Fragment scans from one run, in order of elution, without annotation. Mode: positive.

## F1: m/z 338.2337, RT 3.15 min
59.062:100 60.067:18 60.084:21 84.085:3 101.060:7 127.082:1 131.067:4 135.118:4 149.022:6 210.130:2 236.128:7 253.158:8 255.147:8 279.153:12 280.082:2 280.145:4 296.199:8 336.182:9 338.238:51

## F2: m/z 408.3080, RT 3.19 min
81.020:10 94.028:6 136.072:3 149.022:34 150.089:6 164.103:5 167.035:8 178.119:6 192.135:7 206.151:13 220.167:12 221.174:75 222.185:4 248.161:8 249.169:6 249.209:8 250.177:89 266.171:30 278.209:7 279.157:5 294.163:6 307.245:11 350.316:3 362.308:29 367.279:10 391.284:31 391.347:3 408.306:100

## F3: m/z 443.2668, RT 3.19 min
112.994:1 301.160:1 309.210:67 322.213:3 323.227:100 324.231:5 327.230:1 341.243:3 353.240:1 365.237:1 383.247:29 383.277:5 443.267:70

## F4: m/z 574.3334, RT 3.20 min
149.023:44 149.073:1 205.085:39 278.267:1 279.160:100 296.184:5 515.304:2 515.315:1 539.311:2 574.326:5

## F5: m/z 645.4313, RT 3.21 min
177.092:1 178.095:1 301.077:1 301.140:100 361.155:1 367.264:2 367.286:10 459.284:2 585.397:3 643.385:2

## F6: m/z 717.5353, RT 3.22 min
184.071:3 329.242:1 367.280:1 372.175:1 373.124:3 373.188:1 373.243:32 433.277:1 433.322:1 439.220:1 439.293:3 602.360:1 657.384:2 657.501:3 657.536:2 657.563:1 659.287:12 664.423:1 682.505:4 717.530:100

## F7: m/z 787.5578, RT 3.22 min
184.073:1 309.208:10 383.245:4 401.257:2 405.298:1 441.855:1 443.270:47 502.329:1 503.206:3 503.327:1 618.321:1 635.463:1 635.489:2 635.512:1 646.457:1 646.494:1 653.489:3 653.517:3 667.512:4 667.543:1 668.533:1 727.372:1 727.454:1 727.489:1 727.539:26 787.560:100

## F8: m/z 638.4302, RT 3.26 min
59.062:13 353.187:1 526.174:1 581.250:1 582.250:5 603.544:1 621.301:1 638.424:100

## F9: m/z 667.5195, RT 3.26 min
301.141:1 309.210:18 323.224:22 329.231:1 382.264:1 383.249:6 415.275:1 607.212:1 607.401:1 607.498:24 607.541:1 667.517:100

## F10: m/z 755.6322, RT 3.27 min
219.179:15 329.236:33 411.237:94 411.271:31 471.195:16 471.230:12 520.270:17 537.281:20 659.300:5 675.511:15 682.372:44 695.403:30 695.442:10 695.494:42 695.528:10 711.505:10 737.447:10 738.370:5 738.414:38 755.625:100

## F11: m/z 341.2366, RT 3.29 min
59.063:4 88.111:4 91.057:3 107.049:1 143.109:5 152.064:17 165.070:4 167.085:4 170.987:6 197.129:2 209.069:2 228.085:8 229.051:24 240.129:20 247.049:5 254.180:3 299.172:4 323.150:6 323.222:100 341.242:10

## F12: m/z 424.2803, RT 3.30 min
96.994:2 149.021:3 184.078:1 222.117:2 222.125:1 237.149:17 239.139:2 252.125:1 266.150:2 323.225:100 341.239:5 364.251:2 364.259:2 383.245:17 383.290:10 389.313:5 407.327:2 407.354:1 424.280:39

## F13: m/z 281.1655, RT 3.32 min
65.040:1 84.081:1 93.032:1 94.038:1 121.031:5 122.033:3 123.035:3 149.022:46 150.026:67 151.028:100 205.085:3 205.093:1 206.090:7 207.092:14 239.144:1 281.166:29

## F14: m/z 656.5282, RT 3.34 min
395.081:1 582.251:3 583.249:2 583.274:3 583.304:2 637.286:2 638.327:1 639.317:100 656.523:11

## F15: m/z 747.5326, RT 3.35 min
57.074:1 111.091:10 163.110:1 177.088:2 177.111:3 184.066:3 276.109:4 438.186:3 544.256:1 562.260:4 618.315:6 618.348:3 687.205:3 687.415:5 729.510:3 730.448:12 730.481:3 739.024:2 747.533:100

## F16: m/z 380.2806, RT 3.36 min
60.083:4 102.129:100 118.128:2 149.021:6 205.089:1 251.051:3 279.088:1 279.152:1 279.167:2 297.160:5 297.187:2 320.262:2 338.970:2 363.310:13 380.283:25

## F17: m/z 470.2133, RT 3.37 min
88.110:1 100.114:3 113.060:1 132.003:1 148.913:1 180.938:3 185.037:1 197.963:1 198.049:2 199.051:3 200.067:1 200.077:1 247.134:1 267.114:1 335.180:45 336.216:1 337.200:4 349.240:5 349.254:4 350.248:19 393.252:1 409.287:1 410.249:1 410.270:4 453.345:1 470.217:100

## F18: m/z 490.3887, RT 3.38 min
72.084:1 83.089:4 86.100:1 88.112:2 100.114:24 100.134:1 149.016:1 184.070:4 313.270:5 377.128:1 391.273:5 420.797:1 431.243:1 431.265:2 455.339:12 473.334:2 488.821:2 490.393:100

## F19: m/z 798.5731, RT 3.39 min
136.042:5 149.023:12 149.133:1 167.034:4 261.147:3 273.255:2 279.162:6 391.281:75 408.293:100 639.510:1 780.527:2 798.572:28

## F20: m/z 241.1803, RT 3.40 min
54.985:2 85.047:3 98.976:100 120.010:4 128.088:2 140.003:56 151.983:3 157.107:2 157.132:4 158.994:13 159.002:8 159.020:2 159.030:11 178.948:3 180.978:28 181.029:14 199.148:6 200.019:6 200.059:15 223.173:3 225.127:4

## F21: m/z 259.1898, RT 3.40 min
54.988:4 59.062:10 98.974:52 98.987:10 158.012:100 199.037:11 200.965:6 218.069:11 241.182:6 242.119:6 242.134:3

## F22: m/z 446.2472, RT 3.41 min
59.063:8 60.064:3 208.107:2 364.208:39 401.339:7 405.215:20 405.248:9 405.262:21 405.311:14 411.298:9 429.290:12 429.325:6 429.339:3 446.242:100

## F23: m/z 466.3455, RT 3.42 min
59.061:11 59.067:11 74.099:1 136.036:2 324.228:9 348.141:3 349.255:1 405.225:1 406.232:16 406.267:3 407.191:1 408.291:23 425.322:3 425.343:4 449.372:2 466.351:100

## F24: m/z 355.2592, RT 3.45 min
59.060:3 59.067:2 149.027:6 166.077:4 168.102:2 234.904:5 338.296:1 355.258:100

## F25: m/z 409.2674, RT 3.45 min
57.071:3 71.088:5 81.070:5 95.082:4 109.100:3 113.129:7 119.085:3 121.105:4 123.115:3 136.041:7 149.022:88 150.026:35 150.138:5 167.033:13 168.037:9 172.109:3 261.153:4 262.149:6 279.151:3 280.163:15 299.262:4 307.241:3 317.276:20 327.224:3 349.240:80 391.298:6 391.357:8 392.287:100

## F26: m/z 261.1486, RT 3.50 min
79.055:11 98.976:84 98.989:19 99.977:49 140.007:26 140.967:8 158.998:100 159.030:56 159.998:24 160.034:16

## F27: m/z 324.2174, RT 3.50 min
88.112:1 149.023:43 181.067:2 205.088:20 211.137:1 223.103:3 223.115:1 223.149:2 241.121:4 242.241:2 279.097:2 279.159:36 282.185:2 306.132:2 324.217:100

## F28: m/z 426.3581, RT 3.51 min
57.072:3 67.055:3 69.072:3 81.072:3 95.084:4 105.075:5 109.105:3 117.066:5 121.100:10 145.100:10 159.110:3 161.131:5 173.129:7 177.124:7 179.178:2 187.144:4 203.180:5 219.222:17 221.191:4 233.227:16 299.272:57 317.282:68 391.324:20 391.364:5 408.354:9 408.391:10 409.327:85 426.357:100

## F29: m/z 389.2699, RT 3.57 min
57.072:3 59.061:2 69.072:7 71.087:4 83.052:2 101.060:4 111.045:2 111.090:1 111.115:4 112.045:3 113.135:2 129.053:18 129.120:2 130.058:7 147.064:7 148.068:3 149.022:100 167.032:11 241.181:4 242.171:6 259.190:5 260.193:10 277.146:7 279.158:8 372.316:44 389.266:36

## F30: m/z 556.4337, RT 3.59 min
89.062:1 119.081:1 133.062:2 133.085:1 177.090:34 205.086:1 223.096:1 223.109:1 251.096:1 269.098:2 371.219:10 372.096:1 496.236:2 496.249:1 496.326:1 521.384:2 521.460:1 539.273:3 539.366:1 539.392:3 539.418:1 556.429:100

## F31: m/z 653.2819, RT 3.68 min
329.098:3 353.000:1 385.160:1 409.060:2 485.101:1 541.158:11 597.218:25 636.310:1 636.340:1 653.281:100

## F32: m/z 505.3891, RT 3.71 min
57.076:1 59.062:19 59.086:1 85.097:1 89.062:5 102.069:2 115.085:5 133.086:9 150.024:1 177.111:6 195.119:2 221.140:5 243.150:2 297.320:3 309.196:2 362.222:7 362.235:2 370.734:1 370.756:2 393.133:4 423.325:2 447.224:2 459.281:3 495.324:5 496.876:56 503.298:3 503.323:1 505.386:100

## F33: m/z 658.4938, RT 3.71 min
133.065:3 177.091:23 459.267:5 459.293:1 658.490:100

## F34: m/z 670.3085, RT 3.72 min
329.100:2 541.161:8 597.219:24 653.284:100 670.308:24

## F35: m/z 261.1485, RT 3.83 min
98.976:100 99.978:37 139.996:3 140.007:20 141.008:36 158.007:18 158.993:18 160.000:22 160.043:7 201.062:4 202.125:20

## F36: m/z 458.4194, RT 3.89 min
85.098:3 88.113:40 89.061:2 147.112:2 153.013:2 153.089:4 163.072:2 173.036:5 177.124:2 181.091:2 291.246:3 315.178:13 315.195:5 327.187:3 355.329:4 376.327:2 398.293:21 398.324:5 400.330:5 423.069:2 423.308:3 423.329:9 423.359:10 423.383:5 440.261:4 441.321:54 441.371:17 458.418:100

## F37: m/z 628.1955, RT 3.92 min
73.047:2 147.066:1 149.043:1 207.032:5 223.063:25 241.073:3 266.999:17 281.051:16 297.082:7 341.018:18 355.070:83 371.101:100 389.113:3 429.090:15 445.122:28 453.357:1 593.160:7 611.165:5 611.334:1 628.195:83

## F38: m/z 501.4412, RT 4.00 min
59.062:24 111.052:4 111.092:69 223.092:3 323.225:2 413.261:4 415.270:1 415.287:1 441.336:12 443.305:2 484.350:2 501.442:100

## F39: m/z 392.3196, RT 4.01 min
57.072:3 71.087:5 72.091:1 113.132:3 114.136:2 121.028:2 122.031:1 149.023:100 150.026:63 167.034:16 168.037:9 261.148:2 262.152:3 279.160:6 280.163:10

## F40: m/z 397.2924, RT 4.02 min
137.152:1 155.031:10 155.051:1 173.042:16 173.093:1 267.167:1 285.167:20 314.179:1 336.945:2 338.343:1 379.309:1 379.371:1 380.302:1 397.293:100

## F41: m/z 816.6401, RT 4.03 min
133.086:1 177.110:1 184.073:6 265.248:1 301.215:2 339.290:5 341.312:1 341.342:1 380.275:1 398.290:1 413.280:1 426.382:1 462.296:10 475.344:1 505.355:1 639.500:14 657.510:14 675.515:6 737.472:2 755.468:1 755.508:2 762.495:1 780.517:10 780.578:1 798.532:28 799.613:10 814.020:1 816.633:100

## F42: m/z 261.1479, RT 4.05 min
98.977:90 99.978:24 121.032:5 141.006:35 149.022:100 158.997:43 160.004:42 160.039:43 244.123:15 261.151:28

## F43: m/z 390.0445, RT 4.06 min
71.083:2 71.092:1 101.061:1 111.049:5 112.049:1 113.128:3 129.052:4 130.058:10 149.022:100 150.028:3 167.034:59 261.145:23 279.158:64 281.258:6 311.302:4 355.280:7 355.314:7 372.318:7 373.306:15 373.326:14

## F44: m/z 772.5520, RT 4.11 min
177.108:3 184.072:51 382.377:3 413.265:4 414.271:4 613.483:16 631.491:19 654.396:3 754.535:100 755.581:15

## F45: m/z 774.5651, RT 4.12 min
184.073:10 413.267:1 414.272:1 615.498:3 633.502:2 670.366:1 756.552:21 774.555:100

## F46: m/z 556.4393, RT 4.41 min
59.062:2 133.086:22 177.122:5 269.108:9 278.138:9 280.258:3 371.208:5 371.225:11 371.242:9 450.390:6 496.256:9 521.423:9 539.405:4 556.438:100

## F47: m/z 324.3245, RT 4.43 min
84.083:1 86.096:1 113.060:1 121.031:1 149.023:20 205.088:7 223.101:3 266.176:1 279.094:2 279.159:16 282.175:3 289.166:2 289.182:1 307.247:1 324.326:100

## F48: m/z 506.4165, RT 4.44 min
59.062:2 88.113:64 116.142:11 150.031:6 377.102:9 377.180:31 377.205:13 380.236:4 405.217:6 419.337:2 423.225:2 446.260:2 471.278:4 489.233:8 489.285:6 489.305:25 489.344:6 489.367:4 506.411:100

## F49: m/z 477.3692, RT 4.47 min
59.062:25 59.077:5 133.088:5 149.028:8 301.125:6 376.281:7 433.284:2 436.300:14 436.323:20 477.366:100

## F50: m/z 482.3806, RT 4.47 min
59.062:2 133.064:22 133.084:3 169.985:7 177.092:78 283.152:23 283.164:20 318.121:2 429.410:5 441.297:100 465.333:2 465.369:17 482.383:94

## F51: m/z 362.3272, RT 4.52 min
85.101:1 119.085:1 147.116:4 172.940:5 196.102:4 215.097:3 277.229:5 295.223:12 295.234:8 302.146:25 309.244:31 327.220:2 327.250:29 327.272:13 345.163:11 345.266:20 362.328:100

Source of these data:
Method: positive mode QTOF lipidomics
Run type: pooled QC
Dataset: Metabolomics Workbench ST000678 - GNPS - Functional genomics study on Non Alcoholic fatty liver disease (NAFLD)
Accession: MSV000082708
